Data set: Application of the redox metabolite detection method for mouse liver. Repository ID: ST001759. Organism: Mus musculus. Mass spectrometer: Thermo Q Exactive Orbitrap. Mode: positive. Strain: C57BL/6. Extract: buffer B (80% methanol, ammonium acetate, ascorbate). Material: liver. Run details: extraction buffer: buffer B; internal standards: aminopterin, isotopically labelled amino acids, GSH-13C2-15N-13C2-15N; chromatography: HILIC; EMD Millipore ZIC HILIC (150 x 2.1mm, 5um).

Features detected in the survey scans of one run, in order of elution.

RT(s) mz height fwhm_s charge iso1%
7 173.119 4.6e4 35 - -
10 141.983 4.9e4 95 - -
11 533.387 5.2e4 18 - -
11 231.135 4.9e4 9 - -
11 380.241 4.3e4 26 - -
13 74.094 2.1e5 9 - -
13 74.114 9.0e4 32 - -
13 355.116 4.7e4 95 - -
13 177.055 4.0e4 26 - -
13 145.142 3.5e4 11 - -
14 250.188 4.6e4 12 - -
16 76.103 3.7e4 14 - -
17 580.323 4.1e4 97 - -
19 180.160 3.9e4 15 - -
19 178.036 3.4e4 8 - -
21 305.303 4.6e4 83 - -
21 265.179 4.1e4 63 - -
22 235.155 5.2e4 39 - -
24 195.102 5.6e4 87 - -
24 194.093 4.4e4 18 - -
24 244.155 3.9e4 17 - -
24 153.139 3.6e4 17 - -
24 264.145 3.5e4 17 - -
24 141.091 3.4e4 54 - -
25 101.107 4.1e4 66 - -
25 296.045 3.5e4 24 - -
25 180.077 3.3e4 14 - -
27 262.166 4.4e4 42 - -
27 198.124 2.9e4 12 - -
30 174.992 3.3e4 8 - -
31 107.070 4.0e4 23 - -
31 124.039 3.4e4 74 - -
31 188.093 3.4e4 35 - -
33 87.055 2.9e4 14 - -
34 178.036 3.6e4 38 - -
34 780.706 3.3e4 36 - -
34 143.118 3.3e4 15 - -
36 242.284 4.0e4 21 - -
36 200.165 3.9e4 14 - -
36 161.092 3.9e4 74 - -
